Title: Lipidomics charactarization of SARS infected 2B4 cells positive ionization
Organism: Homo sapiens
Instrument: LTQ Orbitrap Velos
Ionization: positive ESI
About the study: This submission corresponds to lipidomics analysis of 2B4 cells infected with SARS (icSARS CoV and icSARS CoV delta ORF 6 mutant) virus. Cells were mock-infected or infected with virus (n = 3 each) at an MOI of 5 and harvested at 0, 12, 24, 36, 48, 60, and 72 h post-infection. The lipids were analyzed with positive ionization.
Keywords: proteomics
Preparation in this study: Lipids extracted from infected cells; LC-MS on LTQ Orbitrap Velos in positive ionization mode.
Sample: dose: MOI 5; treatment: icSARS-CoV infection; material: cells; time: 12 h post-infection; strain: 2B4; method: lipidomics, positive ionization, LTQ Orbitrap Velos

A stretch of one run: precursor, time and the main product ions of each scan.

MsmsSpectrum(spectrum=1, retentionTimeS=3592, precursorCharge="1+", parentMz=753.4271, mz=[339.975, 361.301, 362.259, 364.253, 365.237, 379.358, 390.261, 392.257, 393.273, 612.562, 709.590, 710.630, 735.644, 736.426], intensity=[14, 51, 23, 16, 12, 81, 9, 100, 88, 16, 10, 7, 45, 26])

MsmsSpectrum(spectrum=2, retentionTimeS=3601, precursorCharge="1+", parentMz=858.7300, mz=[184.009, 185.008, 282.977, 474.456, 577.511, 599.517, 673.570, 696.822, 717.700, 771.526, 799.709, 815.646, 816.616, 840.766], intensity=[100, 18, 16, 6, 7, 6, 14, 7, 40, 10, 9, 18, 9, 30])

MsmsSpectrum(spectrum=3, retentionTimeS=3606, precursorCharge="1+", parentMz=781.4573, mz=[339.978, 389.414, 406.761, 407.436, 656.671, 657.661, 764.345], intensity=[13, 39, 3, 100, 6, 4, 27])

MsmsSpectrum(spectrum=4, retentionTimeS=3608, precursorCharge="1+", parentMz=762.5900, mz=[184.010, 185.008, 185.997, 577.535, 621.608], intensity=[100, 21, 8, 21, 3])

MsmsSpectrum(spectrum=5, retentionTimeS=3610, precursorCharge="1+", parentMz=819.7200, mz=[184.034, 185.027, 186.019, 463.225, 634.639, 673.710, 695.620, 760.613, 800.858, 801.769], intensity=[100, 25, 8, 6, 9, 5, 6, 4, 4, 12])

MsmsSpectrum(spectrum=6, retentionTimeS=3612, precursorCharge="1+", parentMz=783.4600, mz=[184.068, 339.937, 342.036, 389.392, 390.472, 407.408, 408.434, 409.423, 599.588, 600.602, 723.544, 724.507, 765.919, 766.554], intensity=[26, 15, 10, 37, 16, 100, 53, 95, 8, 14, 59, 67, 25, 40])

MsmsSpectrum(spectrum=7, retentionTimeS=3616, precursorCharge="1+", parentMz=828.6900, mz=[183.998, 628.543, 629.578, 643.588, 666.667, 687.658, 769.517, 810.621, 828.687], intensity=[100, 4, 34, 6, 36, 93, 8, 10, 4])

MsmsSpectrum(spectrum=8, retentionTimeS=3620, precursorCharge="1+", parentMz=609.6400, mz=[268.277, 269.294, 286.296, 287.302, 340.361, 341.354, 590.729, 591.665], intensity=[25, 17, 5, 4, 3, 3, 15, 100])

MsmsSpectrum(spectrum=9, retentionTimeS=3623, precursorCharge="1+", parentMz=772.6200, mz=[184.041, 504.344, 631.602, 729.582, 754.571], intensity=[100, 3, 17, 12, 4])

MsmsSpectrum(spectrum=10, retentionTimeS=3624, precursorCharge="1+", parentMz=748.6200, mz=[184.018, 184.937, 364.248, 385.253, 390.256, 563.594, 607.582, 705.527, 730.516], intensity=[100, 9, 62, 23, 6, 5, 21, 3, 12])

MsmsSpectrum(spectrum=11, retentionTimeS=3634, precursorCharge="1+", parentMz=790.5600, mz=[184.053, 184.995, 605.608, 606.279, 649.634], intensity=[22, 4, 100, 4, 10])

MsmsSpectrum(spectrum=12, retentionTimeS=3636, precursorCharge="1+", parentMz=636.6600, mz=[266.251, 267.251, 268.253, 284.254, 285.267, 368.360, 369.367, 617.700, 618.664], intensity=[24, 26, 6, 5, 5, 3, 5, 78, 100])

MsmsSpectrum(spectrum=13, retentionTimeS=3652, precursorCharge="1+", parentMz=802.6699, mz=[184.021, 184.897, 603.582, 617.609, 661.654, 759.536, 784.760], intensity=[100, 4, 12, 4, 88, 6, 4])

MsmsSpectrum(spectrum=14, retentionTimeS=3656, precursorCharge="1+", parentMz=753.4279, mz=[340.063, 361.272, 362.247, 364.218, 365.247, 379.356, 389.300, 390.274, 392.275, 393.284, 612.635, 710.539, 735.696, 736.449], intensity=[9, 44, 29, 16, 12, 58, 7, 9, 100, 84, 14, 7, 43, 14])

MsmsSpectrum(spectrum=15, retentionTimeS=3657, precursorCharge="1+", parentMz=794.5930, mz=[183.993, 264.194, 495.404, 521.455, 523.480, 549.583, 614.644, 647.647, 648.667, 653.566, 670.679, 735.528, 738.618, 776.637], intensity=[100, 5, 5, 8, 16, 6, 12, 5, 5, 73, 11, 32, 6, 6])

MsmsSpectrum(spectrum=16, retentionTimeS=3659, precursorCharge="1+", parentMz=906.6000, mz=[184.011, 283.241, 429.072, 594.521, 605.634, 620.483, 646.607, 765.809, 770.747, 821.555, 847.736, 888.400, 889.086, 889.893], intensity=[100, 4, 5, 7, 4, 4, 9, 47, 4, 7, 17, 6, 5, 5])

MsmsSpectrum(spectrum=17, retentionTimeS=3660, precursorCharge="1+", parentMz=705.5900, mz=[184.029, 184.935, 579.383, 687.625], intensity=[100, 7, 20, 12])

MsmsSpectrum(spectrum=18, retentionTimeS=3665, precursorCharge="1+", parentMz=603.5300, mz=[135.007, 245.164, 247.194, 252.262, 263.197, 265.198, 267.187, 319.234, 321.257, 339.282, 341.278, 529.494, 547.498, 585.515], intensity=[7, 7, 20, 7, 16, 100, 11, 22, 21, 8, 53, 19, 7, 17])

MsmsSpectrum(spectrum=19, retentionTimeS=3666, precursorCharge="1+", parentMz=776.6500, mz=[184.024, 184.942, 385.263, 387.305, 390.270, 392.299, 577.565, 591.578, 635.597, 652.672, 733.542, 758.595, 759.653, 776.646], intensity=[100, 8, 29, 8, 22, 79, 22, 58, 14, 4, 6, 18, 4, 6])

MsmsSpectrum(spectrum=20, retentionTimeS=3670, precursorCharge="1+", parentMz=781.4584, mz=[184.022, 339.973, 389.372, 392.301, 393.247, 407.410, 420.369, 640.580, 656.644, 657.661, 721.484, 722.581, 763.768, 764.444], intensity=[6, 12, 42, 6, 7, 100, 6, 7, 12, 7, 13, 13, 10, 23])

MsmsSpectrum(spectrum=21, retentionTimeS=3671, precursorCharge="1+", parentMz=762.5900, mz=[184.019, 185.002, 186.015, 577.552, 621.641], intensity=[100, 24, 8, 29, 14])

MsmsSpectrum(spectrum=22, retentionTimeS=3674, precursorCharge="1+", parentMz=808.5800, mz=[184.038, 420.348, 448.349, 535.515, 537.540, 549.549, 625.587, 628.661, 667.694, 749.577, 750.547, 765.646, 790.801, 791.769], intensity=[91, 10, 12, 9, 25, 10, 20, 12, 13, 100, 11, 13, 10, 9])

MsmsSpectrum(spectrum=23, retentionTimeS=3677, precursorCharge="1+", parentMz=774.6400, mz=[184.030, 385.318, 390.275, 589.585, 633.601, 731.531, 756.601], intensity=[100, 4, 11, 3, 13, 13, 4])

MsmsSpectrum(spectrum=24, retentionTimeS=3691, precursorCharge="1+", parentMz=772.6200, mz=[184.019, 600.583, 631.607, 713.560, 729.500, 754.655], intensity=[100, 4, 22, 3, 13, 5])

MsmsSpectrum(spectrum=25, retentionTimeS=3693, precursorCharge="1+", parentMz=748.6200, mz=[183.985, 184.950, 186.066, 364.233, 385.236, 390.211, 563.540, 605.574, 607.561, 705.489, 730.503], intensity=[100, 10, 3, 83, 31, 7, 7, 3, 25, 4, 16])

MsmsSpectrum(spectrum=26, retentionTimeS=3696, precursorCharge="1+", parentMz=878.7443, mz=[579.481, 603.559, 604.279, 819.686, 861.652], intensity=[69, 100, 4, 11, 15])

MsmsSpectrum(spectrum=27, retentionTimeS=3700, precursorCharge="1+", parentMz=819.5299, mz=[184.012, 184.994, 321.959, 445.467, 463.419, 634.573, 673.667, 678.663, 695.721, 759.567, 760.547, 800.746, 801.663, 802.509], intensity=[100, 17, 11, 44, 83, 25, 7, 12, 11, 9, 6, 9, 11, 15])

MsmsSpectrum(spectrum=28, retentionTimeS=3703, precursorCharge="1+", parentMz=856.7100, mz=[183.994, 281.127, 575.448, 579.544, 580.552, 581.531, 599.582, 601.453, 715.719, 769.588, 796.733, 797.614, 838.758], intensity=[100, 12, 23, 5, 8, 6, 14, 33, 26, 7, 4, 5, 5])

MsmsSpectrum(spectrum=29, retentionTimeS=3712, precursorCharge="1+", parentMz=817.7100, mz=[184.011, 185.000, 632.587, 676.691, 758.564, 799.735], intensity=[100, 5, 10, 5, 5, 14])

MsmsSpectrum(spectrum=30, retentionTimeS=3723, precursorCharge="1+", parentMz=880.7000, mz=[183.995, 579.508, 580.478, 581.579, 603.634, 604.585, 605.574, 607.694, 621.525, 739.733, 793.552, 821.673, 863.092, 863.765], intensity=[100, 26, 35, 40, 16, 58, 85, 8, 10, 25, 8, 24, 7, 20])

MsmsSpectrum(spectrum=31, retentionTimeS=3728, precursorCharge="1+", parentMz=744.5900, mz=[184.031, 474.408, 504.358, 603.565, 726.532], intensity=[100, 4, 6, 97, 13])

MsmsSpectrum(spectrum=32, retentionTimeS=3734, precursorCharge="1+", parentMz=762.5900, mz=[184.017, 184.999, 185.991, 577.542, 621.620], intensity=[100, 23, 10, 53, 18])

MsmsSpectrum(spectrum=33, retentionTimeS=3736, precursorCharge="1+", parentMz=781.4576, mz=[183.993, 339.990, 389.391, 392.274, 393.353, 407.396, 627.654, 640.701, 656.658, 657.664, 721.533, 722.511, 763.677, 764.548], intensity=[19, 14, 41, 18, 18, 100, 14, 21, 20, 11, 37, 35, 23, 34])

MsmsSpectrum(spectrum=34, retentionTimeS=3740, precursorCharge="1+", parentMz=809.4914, mz=[184.014, 339.974, 417.440, 435.439, 749.547, 750.609, 791.851, 792.500], intensity=[6, 11, 44, 100, 7, 4, 4, 14])

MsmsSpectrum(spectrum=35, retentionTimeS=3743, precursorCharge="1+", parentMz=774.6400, mz=[184.018, 184.996, 385.266, 390.254, 589.589, 633.594, 731.518, 732.578, 756.588], intensity=[100, 3, 5, 16, 4, 17, 15, 3, 4])

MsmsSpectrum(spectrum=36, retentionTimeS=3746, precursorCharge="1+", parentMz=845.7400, mz=[184.019, 185.004, 186.025, 236.015, 459.290, 505.342, 507.362, 660.650, 704.709, 731.529, 786.610, 787.687, 826.833, 827.799], intensity=[100, 18, 5, 5, 5, 5, 10, 31, 68, 5, 5, 6, 7, 34])

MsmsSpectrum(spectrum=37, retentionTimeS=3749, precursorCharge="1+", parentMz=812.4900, mz=[184.016, 418.433, 419.478, 420.464, 435.458, 436.424, 437.439, 438.460, 627.560, 631.672, 725.560, 752.622, 753.624, 795.595], intensity=[14, 13, 6, 7, 8, 37, 10, 13, 100, 7, 7, 8, 7, 13])

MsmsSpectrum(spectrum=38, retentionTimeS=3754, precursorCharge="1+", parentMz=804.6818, mz=[184.035, 184.907, 420.292, 533.534, 547.514, 605.583, 619.689, 663.664, 745.523, 786.653, 787.732], intensity=[100, 5, 4, 8, 5, 68, 7, 11, 13, 4, 4])

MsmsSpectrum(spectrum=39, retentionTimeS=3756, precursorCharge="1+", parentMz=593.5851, mz=[155.160, 169.100, 183.144, 197.188, 211.185, 225.208, 281.271, 297.233, 309.284, 319.335, 337.298, 575.492, 585.087, 593.593], intensity=[29, 27, 27, 29, 39, 37, 91, 37, 68, 54, 100, 54, 88, 81])

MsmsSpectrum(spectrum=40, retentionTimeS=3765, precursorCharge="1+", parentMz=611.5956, mz=[269.138, 283.234, 284.245, 298.337, 299.352, 307.250, 312.244, 339.296, 355.039, 356.035, 357.099, 593.537, 594.231, 595.180], intensity=[15, 55, 49, 16, 12, 23, 12, 17, 79, 100, 50, 64, 21, 17])

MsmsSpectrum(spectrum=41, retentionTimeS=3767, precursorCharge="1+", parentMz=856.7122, mz=[183.996, 694.799, 715.663, 769.502, 770.488, 796.819, 797.597, 838.638, 839.704], intensity=[100, 4, 12, 13, 4, 5, 7, 5, 3])

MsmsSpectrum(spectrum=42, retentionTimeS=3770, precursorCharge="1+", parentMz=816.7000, mz=[184.040, 185.025, 477.394, 519.494, 545.467, 573.586, 605.610, 631.624, 675.687, 757.636, 758.652, 798.777, 799.748, 800.722], intensity=[100, 13, 4, 4, 3, 4, 3, 50, 59, 20, 6, 20, 11, 5])

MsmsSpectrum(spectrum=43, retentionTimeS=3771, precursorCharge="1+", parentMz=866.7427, mz=[547.492, 553.524, 565.542, 567.507, 579.500, 591.564, 593.566, 595.527, 686.716, 704.751, 782.588, 807.691, 848.499, 849.714], intensity=[10, 5, 17, 11, 31, 100, 9, 5, 13, 5, 8, 46, 5, 36])

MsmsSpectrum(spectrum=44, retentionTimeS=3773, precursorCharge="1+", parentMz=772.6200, mz=[184.009, 194.971, 578.597, 600.583, 631.565, 713.604, 729.507, 754.648], intensity=[100, 3, 3, 4, 17, 4, 14, 6])

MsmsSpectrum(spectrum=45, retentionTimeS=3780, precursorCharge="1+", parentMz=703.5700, mz=[184.052, 340.348, 364.240, 365.254, 685.594], intensity=[100, 3, 10, 9, 18])

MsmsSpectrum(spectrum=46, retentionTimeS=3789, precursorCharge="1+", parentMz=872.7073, mz=[184.034, 573.434, 575.548, 599.594, 601.637, 608.577, 612.603, 687.687, 757.562, 771.539, 785.660, 813.646, 854.638, 855.836], intensity=[100, 4, 8, 5, 6, 5, 4, 24, 5, 6, 5, 6, 8, 13])

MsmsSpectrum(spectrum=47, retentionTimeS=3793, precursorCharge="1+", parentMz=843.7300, mz=[184.016, 459.245, 505.245, 506.199, 658.546, 784.587, 785.537, 825.715, 826.773], intensity=[100, 9, 18, 4, 6, 4, 3, 40, 10])

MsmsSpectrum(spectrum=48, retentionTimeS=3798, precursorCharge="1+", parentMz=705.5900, mz=[184.002, 185.062, 579.368, 687.594], intensity=[100, 7, 14, 10])

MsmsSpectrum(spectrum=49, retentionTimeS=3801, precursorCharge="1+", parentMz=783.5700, mz=[184.009, 184.991, 524.573, 538.591, 599.578, 600.524, 629.574, 642.586, 723.522, 724.528, 725.522, 765.530], intensity=[28, 5, 3, 4, 4, 15, 3, 4, 16, 100, 5, 4])

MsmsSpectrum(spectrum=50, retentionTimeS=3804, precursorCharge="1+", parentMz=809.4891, mz=[184.009, 339.957, 417.427, 435.441, 537.497, 538.580, 625.554, 626.596, 684.797, 685.682, 749.546, 750.560, 791.925, 792.569], intensity=[40, 12, 46, 100, 10, 6, 7, 6, 6, 4, 42, 27, 11, 14])

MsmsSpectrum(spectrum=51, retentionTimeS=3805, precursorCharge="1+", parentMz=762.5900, mz=[184.014, 185.008, 185.988, 378.268, 577.549, 621.687], intensity=[100, 23, 8, 3, 54, 8])

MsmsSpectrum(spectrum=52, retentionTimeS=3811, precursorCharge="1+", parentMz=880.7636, mz=[183.993, 553.459, 579.480, 581.494, 605.586, 607.534, 863.670], intensity=[3, 16, 34, 10, 100, 6, 17])

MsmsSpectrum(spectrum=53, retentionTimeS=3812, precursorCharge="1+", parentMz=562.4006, mz=[255.310, 256.221, 279.257, 312.309, 326.297, 475.211, 502.467, 519.238, 526.563, 532.416, 544.484, 545.437, 546.347, 554.054], intensity=[9, 8, 24, 8, 10, 11, 8, 8, 14, 9, 100, 38, 8, 17])

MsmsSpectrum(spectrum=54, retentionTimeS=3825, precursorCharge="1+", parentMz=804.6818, mz=[183.994, 507.462, 519.474, 533.445, 547.458, 549.539, 561.483, 605.574, 619.578, 663.666, 745.484, 746.520, 786.661, 787.679], intensity=[100, 7, 8, 19, 17, 11, 8, 99, 11, 12, 24, 8, 9, 15])

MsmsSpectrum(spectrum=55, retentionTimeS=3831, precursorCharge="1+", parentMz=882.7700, mz=[184.019, 508.557, 579.480, 580.497, 581.484, 582.490, 583.519, 605.586, 606.591, 607.580, 622.495, 623.586, 865.055, 865.722], intensity=[12, 13, 13, 42, 49, 12, 14, 18, 70, 100, 9, 5, 13, 38])

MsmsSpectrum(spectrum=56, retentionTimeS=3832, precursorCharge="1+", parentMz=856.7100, mz=[184.019, 553.460, 554.476, 555.484, 579.576, 580.574, 581.572, 582.448, 583.501, 715.677, 769.603, 797.673, 838.971, 839.760], intensity=[60, 15, 39, 43, 23, 66, 100, 13, 13, 6, 10, 6, 9, 26])

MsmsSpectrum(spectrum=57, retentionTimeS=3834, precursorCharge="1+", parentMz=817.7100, mz=[184.028, 184.993, 496.521, 522.568, 546.483, 548.528, 550.519, 632.616, 676.594, 758.565, 759.575, 799.703, 800.724, 801.670], intensity=[100, 8, 6, 6, 5, 8, 7, 23, 8, 8, 11, 16, 23, 5])

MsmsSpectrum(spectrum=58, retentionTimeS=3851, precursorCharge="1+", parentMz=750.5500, mz=[184.035, 266.231, 359.247, 361.259, 364.237, 365.253, 387.271, 390.263, 392.264, 609.559, 626.627, 707.559, 732.559, 733.610], intensity=[7, 3, 7, 17, 100, 7, 46, 78, 24, 17, 5, 5, 37, 4])

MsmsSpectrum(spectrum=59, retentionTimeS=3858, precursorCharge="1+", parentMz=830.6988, mz=[184.011, 535.524, 549.516, 559.537, 573.581, 575.592, 645.670, 668.655, 689.671, 705.572, 771.521, 772.532, 795.741, 813.685], intensity=[80, 4, 14, 5, 4, 4, 4, 9, 100, 4, 15, 5, 4, 17])

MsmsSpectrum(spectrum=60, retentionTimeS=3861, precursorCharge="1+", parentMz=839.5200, mz=[445.467, 446.482, 447.473, 463.476, 464.482, 465.488, 564.636, 565.541, 654.578, 658.688, 659.695, 779.665, 780.671, 822.645], intensity=[55, 31, 50, 88, 63, 98, 35, 18, 100, 21, 19, 32, 44, 41])

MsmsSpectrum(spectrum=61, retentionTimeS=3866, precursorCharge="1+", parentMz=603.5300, mz=[135.075, 163.139, 247.194, 263.224, 265.235, 267.317, 313.214, 319.290, 321.179, 339.255, 341.284, 529.603, 547.584, 585.424], intensity=[8, 9, 17, 18, 100, 12, 8, 22, 29, 9, 60, 24, 8, 21])

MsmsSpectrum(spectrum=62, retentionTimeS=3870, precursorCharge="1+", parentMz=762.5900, mz=[184.001, 184.990, 186.002, 378.291, 577.534, 621.570], intensity=[100, 24, 10, 3, 53, 6])

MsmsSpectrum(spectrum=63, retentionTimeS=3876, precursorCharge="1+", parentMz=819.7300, mz=[184.031, 519.458, 520.491, 521.492, 522.507, 547.525, 548.519, 573.524, 574.534, 575.538, 576.541, 602.566, 784.716, 802.744], intensity=[8, 18, 29, 26, 44, 48, 100, 16, 45, 10, 25, 21, 9, 63])

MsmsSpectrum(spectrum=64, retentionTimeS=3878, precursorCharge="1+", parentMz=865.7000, mz=[197.024, 198.020, 491.533, 668.731, 669.635, 680.707, 681.669, 734.627, 780.615, 783.640, 806.648, 833.709, 834.746, 847.725], intensity=[100, 37, 19, 17, 29, 16, 21, 17, 18, 42, 84, 92, 30, 59])

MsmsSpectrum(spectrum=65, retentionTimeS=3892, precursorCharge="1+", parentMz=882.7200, mz=[184.013, 535.505, 561.488, 583.526, 597.476, 601.592, 611.566, 622.516, 623.506, 637.551, 795.599, 823.693, 847.817, 865.764], intensity=[16, 36, 31, 6, 17, 8, 14, 19, 16, 17, 6, 11, 10, 100])

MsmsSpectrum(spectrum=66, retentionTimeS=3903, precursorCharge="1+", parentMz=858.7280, mz=[184.041, 282.974, 535.593, 536.495, 537.507, 577.563, 599.537, 673.546, 696.666, 717.714, 771.522, 799.540, 840.840, 841.757], intensity=[100, 17, 5, 7, 7, 8, 10, 9, 5, 27, 6, 6, 7, 23])

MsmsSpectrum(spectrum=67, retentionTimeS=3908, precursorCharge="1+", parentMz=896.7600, mz=[312.207, 549.526, 550.521, 551.515, 596.512, 597.508, 599.532, 601.551, 623.521, 625.539, 650.549, 651.553, 861.758, 879.779], intensity=[5, 28, 81, 72, 5, 14, 30, 4, 7, 9, 6, 8, 6, 100])

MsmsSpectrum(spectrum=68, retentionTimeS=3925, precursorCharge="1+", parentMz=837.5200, mz=[183.992, 339.957, 445.475, 463.455, 537.546, 563.506, 564.589, 565.540, 566.556, 651.618, 652.565, 777.558, 778.647, 819.849], intensity=[18, 9, 50, 100, 9, 14, 11, 16, 9, 10, 98, 16, 47, 10])

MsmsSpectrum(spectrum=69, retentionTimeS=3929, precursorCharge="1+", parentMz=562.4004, mz=[236.192, 237.253, 238.162, 252.277, 280.301, 312.241, 326.323, 340.339, 475.387, 488.510, 520.398, 527.561, 544.486, 545.458], intensity=[8, 8, 11, 10, 17, 12, 15, 16, 12, 10, 9, 9, 100, 36])

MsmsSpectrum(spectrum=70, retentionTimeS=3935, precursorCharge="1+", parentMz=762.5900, mz=[184.019, 184.989, 185.994, 378.277, 577.553, 621.671], intensity=[100, 26, 10, 5, 53, 5])

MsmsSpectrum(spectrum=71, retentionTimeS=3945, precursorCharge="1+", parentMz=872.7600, mz=[523.512, 524.466, 525.490, 549.497, 550.512, 551.514, 573.484, 598.523, 599.523, 601.543, 626.538, 627.542, 837.795, 855.750], intensity=[6, 14, 13, 15, 43, 42, 10, 11, 18, 7, 13, 19, 6, 100])

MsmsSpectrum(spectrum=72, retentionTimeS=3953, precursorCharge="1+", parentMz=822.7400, mz=[521.516, 522.492, 523.492, 548.547, 549.537, 550.533, 551.533, 575.540, 576.543, 577.543, 604.586, 605.578, 804.745, 805.764], intensity=[26, 76, 81, 12, 55, 74, 100, 11, 43, 62, 11, 15, 6, 40])

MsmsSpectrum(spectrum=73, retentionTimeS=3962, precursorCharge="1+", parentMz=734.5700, mz=[184.020, 185.030, 463.301, 701.622, 716.778, 717.712, 719.586], intensity=[100, 4, 11, 18, 4, 12, 4])

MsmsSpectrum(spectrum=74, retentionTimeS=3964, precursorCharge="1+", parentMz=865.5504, mz=[340.009, 473.509, 491.502, 806.757, 848.422], intensity=[10, 63, 100, 4, 13])

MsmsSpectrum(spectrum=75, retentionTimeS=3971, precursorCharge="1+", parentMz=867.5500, mz=[339.981, 340.984, 341.928, 473.516, 474.518, 475.523, 491.501, 492.539, 493.521, 782.610, 807.636, 808.754, 849.578, 850.561], intensity=[12, 5, 8, 54, 30, 59, 80, 54, 100, 26, 7, 8, 9, 27])

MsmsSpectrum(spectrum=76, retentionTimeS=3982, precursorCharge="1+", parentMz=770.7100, mz=[184.001, 495.467, 496.461, 497.476, 523.512, 524.500, 525.525, 552.621, 553.515, 599.501, 629.596, 711.608, 727.513, 753.540], intensity=[19, 20, 61, 69, 22, 79, 100, 14, 22, 5, 22, 9, 6, 5])

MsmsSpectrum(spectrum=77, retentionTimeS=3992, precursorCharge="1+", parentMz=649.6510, mz=[155.058, 183.119, 239.289, 265.312, 293.192, 297.290, 337.337, 339.267, 367.261, 375.369, 393.378, 593.466, 631.562, 632.585], intensity=[21, 26, 38, 30, 30, 29, 32, 100, 42, 27, 43, 25, 65, 44])

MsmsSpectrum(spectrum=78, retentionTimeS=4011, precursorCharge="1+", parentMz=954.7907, mz=[351.174, 352.238, 604.622, 609.549, 625.550, 626.536, 650.640, 670.746, 671.534, 672.537, 673.642, 697.563, 937.803, 954.804], intensity=[2, 1, 2, 16, 11, 20, 3, 1, 15, 30, 2, 7, 7, 100])

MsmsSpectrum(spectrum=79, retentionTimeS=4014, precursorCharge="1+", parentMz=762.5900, mz=[184.002, 185.005, 186.013, 577.537, 621.554, 762.588], intensity=[100, 23, 9, 41, 3, 4])

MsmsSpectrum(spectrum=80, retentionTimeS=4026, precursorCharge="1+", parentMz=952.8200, mz=[603.582, 604.585, 605.580, 651.596, 652.581, 653.580, 917.827, 935.852], intensity=[9, 21, 21, 7, 28, 33, 5, 100])

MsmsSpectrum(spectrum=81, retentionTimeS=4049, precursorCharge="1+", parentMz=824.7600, mz=[523.531, 524.517, 525.491, 526.093, 549.544, 550.536, 551.527, 552.539, 553.547, 577.576, 578.579, 579.537, 806.777, 807.794], intensity=[35, 92, 75, 5, 29, 92, 100, 10, 10, 22, 86, 92, 6, 23])

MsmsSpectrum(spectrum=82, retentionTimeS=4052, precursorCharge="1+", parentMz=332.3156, mz=[74.096, 118.141, 122.026, 236.216, 262.153, 270.324, 277.294, 284.337, 285.277, 296.150, 314.278, 315.320], intensity=[4, 3, 100, 5, 8, 4, 3, 33, 5, 4, 28, 5])

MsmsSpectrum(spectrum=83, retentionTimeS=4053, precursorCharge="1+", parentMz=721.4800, mz=[183.995, 185.005, 661.468, 703.819, 704.493], intensity=[26, 5, 100, 9, 81])

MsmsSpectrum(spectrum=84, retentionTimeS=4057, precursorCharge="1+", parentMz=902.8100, mz=[579.647, 601.562, 602.539, 603.544, 604.559, 605.569, 631.592, 867.797, 885.814], intensity=[3, 22, 74, 100, 27, 33, 4, 12, 98])

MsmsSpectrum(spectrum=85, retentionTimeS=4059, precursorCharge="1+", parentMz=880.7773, mz=[311.193, 535.533, 576.570, 597.526, 598.536, 599.539, 600.528, 609.571, 621.509, 623.521, 624.526, 625.568, 626.561, 863.808], intensity=[6, 100, 7, 86, 75, 36, 30, 15, 8, 57, 41, 29, 25, 49])

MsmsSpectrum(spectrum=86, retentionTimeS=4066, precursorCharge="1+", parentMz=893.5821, mz=[339.984, 501.543, 519.544, 520.184, 611.574, 636.613, 876.464], intensity=[11, 72, 100, 4, 3, 4, 10])

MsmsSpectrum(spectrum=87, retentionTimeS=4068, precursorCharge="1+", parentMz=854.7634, mz=[509.544, 571.517, 572.510, 573.510, 574.545, 575.551, 577.563, 597.527, 598.528, 599.549, 600.547, 609.562, 625.561, 837.798], intensity=[100, 47, 25, 15, 7, 8, 6, 93, 37, 48, 25, 12, 9, 36])

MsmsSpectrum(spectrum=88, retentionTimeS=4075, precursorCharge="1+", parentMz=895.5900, mz=[501.536, 502.578, 503.560, 519.575, 520.546, 521.562, 550.584, 611.606, 612.586, 613.540, 626.627, 635.578, 877.793, 878.648], intensity=[49, 33, 62, 74, 50, 100, 12, 17, 28, 18, 17, 11, 10, 20])

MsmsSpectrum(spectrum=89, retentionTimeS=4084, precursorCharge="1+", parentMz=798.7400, mz=[496.487, 497.484, 523.528, 524.516, 525.499, 526.180, 551.555, 552.547, 553.532, 581.566], intensity=[6, 6, 28, 94, 100, 4, 14, 51, 65, 3])

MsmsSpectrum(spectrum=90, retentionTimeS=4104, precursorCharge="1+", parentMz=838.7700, mz=[537.529, 538.534, 539.537, 550.545, 551.537, 552.547, 553.540, 563.552, 564.542, 565.553, 578.571, 579.567, 593.573, 821.815], intensity=[19, 38, 39, 14, 27, 33, 37, 22, 80, 100, 27, 35, 18, 17])

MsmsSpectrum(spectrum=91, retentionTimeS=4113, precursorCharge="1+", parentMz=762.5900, mz=[184.018, 185.017, 186.055, 378.276, 577.555, 621.570, 744.540], intensity=[100, 23, 9, 3, 31, 4, 3])
